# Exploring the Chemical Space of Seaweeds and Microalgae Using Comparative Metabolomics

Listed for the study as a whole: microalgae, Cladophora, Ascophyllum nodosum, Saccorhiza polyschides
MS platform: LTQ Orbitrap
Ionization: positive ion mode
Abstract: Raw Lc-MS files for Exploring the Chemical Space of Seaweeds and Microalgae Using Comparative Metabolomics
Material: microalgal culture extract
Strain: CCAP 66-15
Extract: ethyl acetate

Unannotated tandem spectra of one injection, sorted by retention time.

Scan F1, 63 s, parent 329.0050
86.8627(0.015)
98.9842(0.142)
136.1150(0.016)
174.9921(0.336)
175.9953(0.020)
176.9890(0.159)
177.8523(0.018)
195.1226(0.055)
201.1531(0.020)
203.9781(0.091)
250.9998(0.586)
252.0030(0.108)
252.9967(1.000)
293.9303(0.016)

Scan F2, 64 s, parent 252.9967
58.9142(0.080)
83.0601(0.095)
98.9842(1.000)
100.0187(0.081)
137.8324(0.073)
147.8586(0.076)
157.8704(0.071)
174.9921(0.582)
176.9890(0.604)
183.7991(0.075)
201.1532(0.123)
203.8929(0.081)
203.9787(0.450)
204.0637(0.125)

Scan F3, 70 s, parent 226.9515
82.9449(1.000)
137.9995(0.025)
153.0910(0.032)
165.0674(0.024)
168.0319(0.025)
169.0858(0.037)
191.1797(0.035)
196.0697(0.022)
203.8965(0.025)
203.9809(0.148)
209.1536(0.112)
209.1648(0.247)
209.1899(0.047)
210.0661(0.024)

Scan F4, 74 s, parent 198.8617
70.9843(0.021)
80.9478(0.399)
82.9449(1.000)
86.0974(0.021)
91.1046(0.023)
99.8917(0.028)
114.8613(0.023)
124.8489(0.023)
137.0075(0.022)
152.1779(0.022)
166.0868(0.022)
187.8581(0.027)
189.8857(0.022)
191.7871(0.024)

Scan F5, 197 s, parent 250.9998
80.9683(0.024)
83.0603(0.040)
86.9145(0.026)
98.8799(0.022)
98.9842(0.765)
126.9050(0.022)
128.0192(0.023)
140.0109(0.028)
174.9921(1.000)
176.0166(0.027)
193.0032(0.030)
201.1496(0.027)
203.8988(0.034)
203.9834(0.153)

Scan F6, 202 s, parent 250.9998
55.9253(0.027)
61.8958(0.021)
62.9918(0.021)
98.9842(0.667)
110.9638(0.021)
164.1282(0.020)
167.9561(0.022)
174.9920(1.000)
201.1515(0.027)
203.8407(0.024)
203.8970(0.037)
203.9818(0.140)
204.0665(0.032)
236.7449(0.020)

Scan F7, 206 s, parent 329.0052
98.9841(0.099)
174.9920(0.347)
176.9890(0.137)
195.1227(0.058)
195.1371(0.011)
201.1513(0.013)
203.9820(0.068)
250.9998(0.560)
252.0031(0.096)
252.9967(1.000)
256.8242(0.012)
293.8135(0.012)
293.8522(0.013)
293.8738(0.013)

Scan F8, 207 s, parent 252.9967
83.0603(0.054)
98.9842(1.000)
140.0535(0.049)
173.0395(0.043)
174.9921(0.613)
175.9953(0.058)
176.9890(0.707)
189.2051(0.041)
201.1540(0.057)
203.8957(0.065)
203.9807(0.281)
221.8140(0.042)
223.2005(0.051)
240.8424(0.043)

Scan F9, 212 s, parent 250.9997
67.9287(0.022)
98.9841(0.758)
100.8797(0.018)
130.8880(0.022)
132.8267(0.021)
145.9536(0.024)
166.1023(0.023)
174.9920(1.000)
201.1512(0.029)
203.9813(0.129)
204.0666(0.032)
205.1539(0.023)
231.8953(0.020)
232.8829(0.021)

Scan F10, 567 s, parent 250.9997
55.9200(0.030)
72.8867(0.030)
83.0601(0.030)
98.9842(0.782)
111.9415(0.031)
124.1520(0.032)
138.0870(0.029)
146.9947(0.033)
169.9837(0.035)
174.9921(1.000)
186.9341(0.031)
193.0017(0.054)
203.9924(0.195)
204.0771(0.046)

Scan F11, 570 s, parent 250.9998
83.0736(0.023)
98.9842(0.729)
127.8271(0.023)
128.1422(0.024)
166.8769(0.031)
169.0644(0.026)
174.9920(1.000)
179.9808(0.024)
199.2456(0.025)
203.9956(0.167)
205.9612(0.028)
206.0518(0.027)
223.8764(0.029)

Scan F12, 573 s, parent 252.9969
74.9925(0.054)
85.8716(0.053)
98.9842(1.000)
115.9958(0.046)
122.0598(0.044)
126.0584(0.058)
174.9921(0.667)
175.0305(0.055)
176.9891(0.624)
200.1127(0.047)
201.1636(0.087)
203.9946(0.360)
204.0795(0.065)

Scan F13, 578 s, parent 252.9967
55.9740(0.055)
61.9445(0.054)
83.0603(0.097)
96.9510(0.059)
98.9841(1.000)
153.0916(0.053)
170.0529(0.049)
174.9919(0.663)
175.9952(0.068)
176.9889(0.664)
182.9124(0.054)
201.1651(0.074)
203.9986(0.328)
237.8248(0.052)

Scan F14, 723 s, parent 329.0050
98.9845(0.118)
99.9245(0.015)
174.9924(0.298)
176.9896(0.139)
195.1231(0.033)
201.1674(0.018)
203.9955(0.090)
211.9595(0.015)
251.0004(0.550)
252.0038(0.092)
252.9973(1.000)
256.7685(0.018)
256.8826(0.017)
293.8855(0.023)

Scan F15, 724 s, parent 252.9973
98.9844(1.000)
115.1320(0.058)
140.1597(0.062)
163.1006(0.058)
174.9925(0.753)
175.9957(0.101)
176.9894(0.734)
179.1348(0.059)
182.1937(0.051)
201.1654(0.080)
203.9954(0.389)
204.0801(0.081)
250.2975(0.061)

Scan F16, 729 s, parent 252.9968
55.9235(0.067)
72.9988(0.055)
77.0835(0.057)
83.0602(0.073)
98.9842(1.000)
104.9294(0.058)
105.9055(0.063)
155.1678(0.068)
174.9922(0.557)
176.9890(0.673)
201.1652(0.096)
203.9117(0.072)
203.9968(0.368)
231.1023(0.055)

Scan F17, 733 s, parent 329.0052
96.9197(0.012)
98.9841(0.134)
130.8465(0.012)
174.9919(0.330)
176.9890(0.118)
203.9931(0.077)
204.0782(0.017)
250.1735(0.012)
250.9997(0.554)
252.0030(0.097)
252.9967(1.000)
256.8451(0.013)
292.1992(0.024)
293.9147(0.014)

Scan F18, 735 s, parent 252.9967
90.9478(0.058)
97.9378(0.066)
98.9842(1.000)
107.0739(0.057)
128.8291(0.056)
148.9401(0.057)
174.9921(0.737)
176.9890(0.615)
203.9063(0.076)
203.9913(0.373)
218.1542(0.057)
231.8730(0.055)
232.1233(0.056)
233.8981(0.069)

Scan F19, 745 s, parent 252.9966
89.9254(0.053)
93.8752(0.062)
98.9841(1.000)
112.1125(0.052)
133.9207(0.051)
156.0623(0.049)
157.0594(0.050)
160.0686(0.054)
174.9920(0.578)
176.9889(0.701)
203.9131(0.072)
203.9987(0.404)
204.0833(0.098)
213.1969(0.053)

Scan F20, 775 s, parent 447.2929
203.9124(0.096)
203.9976(0.417)
255.1577(0.085)
273.1670(0.178)
294.0659(0.105)
329.8410(0.087)
331.2093(0.366)
371.2406(0.098)
389.2514(1.000)
389.3390(0.120)
390.2533(0.188)
391.2843(0.568)
418.9503(0.087)
447.2928(0.415)

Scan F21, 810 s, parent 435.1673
204.0015(0.032)
249.0485(0.015)
267.0592(0.249)
290.0751(0.077)
294.1065(0.112)
308.0316(0.136)
331.1268(0.018)
390.1097(1.000)
390.4465(0.012)
391.1131(0.126)
391.2843(0.041)

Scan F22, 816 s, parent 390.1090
203.9948(0.046)
249.0469(0.028)
256.7569(0.010)
265.0427(0.016)
267.0586(1.000)
267.2479(0.015)
268.0622(0.051)
290.0744(0.103)
291.0778(0.010)
308.0309(0.460)
309.0345(0.020)
329.8416(0.010)
331.1265(0.074)
345.0515(0.039)

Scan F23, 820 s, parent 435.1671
203.9970(0.029)
249.0481(0.014)
267.0589(0.279)
268.0627(0.014)
290.0749(0.079)
294.1063(0.119)
308.0313(0.135)
331.1267(0.021)
389.3374(0.012)
390.1096(1.000)
390.4441(0.014)
391.1129(0.135)
391.2843(0.043)

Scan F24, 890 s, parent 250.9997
58.9402(0.034)
68.8990(0.034)
74.9751(0.032)
98.9841(0.806)
102.1395(0.033)
155.8528(0.036)
174.9919(1.000)
187.9222(0.030)
199.0398(0.039)
199.1006(0.035)
201.1679(0.047)
203.9972(0.203)
204.0817(0.049)
227.0823(0.035)

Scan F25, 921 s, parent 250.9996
60.9225(0.035)
77.9711(0.032)
98.9841(0.696)
102.1401(0.031)
107.8609(0.032)
135.8540(0.032)
158.8834(0.032)
160.9703(0.034)
172.9782(0.031)
174.9919(1.000)
201.1683(0.049)
203.9139(0.037)
203.9994(0.200)
234.0419(0.038)

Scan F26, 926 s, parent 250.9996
63.9760(0.034)
68.0095(0.036)
96.0318(0.034)
98.9841(0.781)
101.9131(0.034)
102.1271(0.034)
105.0026(0.034)
118.1018(0.037)
125.1659(0.035)
174.9920(1.000)
179.1085(0.041)
203.9949(0.239)
228.8759(0.035)
248.7998(0.034)

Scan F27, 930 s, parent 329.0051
98.9841(0.119)
174.9920(0.311)
176.9890(0.146)
195.1221(0.024)
201.1671(0.018)
203.9126(0.017)
203.9970(0.088)
250.9998(0.499)
252.0032(0.086)
252.9967(1.000)
256.7607(0.020)
266.2161(0.017)
293.9532(0.017)
315.0104(0.017)

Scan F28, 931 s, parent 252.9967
75.9114(0.066)
98.9842(1.000)
129.0360(0.065)
136.9082(0.064)
139.0044(0.068)
174.9919(0.677)
176.9891(0.570)
195.0604(0.064)
201.1671(0.090)
203.9167(0.064)
204.0007(0.394)
246.9795(0.070)
247.8267(0.070)
250.7681(0.066)

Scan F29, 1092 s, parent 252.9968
78.0447(0.015)
98.9842(1.000)
99.0266(0.019)
116.9950(0.021)
119.9025(0.016)
120.0909(0.018)
174.9920(0.682)
175.9957(0.068)
176.9890(0.640)
181.1524(0.018)
193.0025(0.020)
203.9962(0.098)
204.2602(0.015)
214.2711(0.015)

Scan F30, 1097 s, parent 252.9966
98.9841(1.000)
108.1354(0.015)
122.1142(0.014)
136.8625(0.018)
143.9988(0.014)
153.8781(0.013)
174.9919(0.701)
175.9954(0.053)
176.9888(0.708)
201.1719(0.023)
203.9140(0.017)
203.9976(0.093)
218.2295(0.016)
236.1241(0.014)
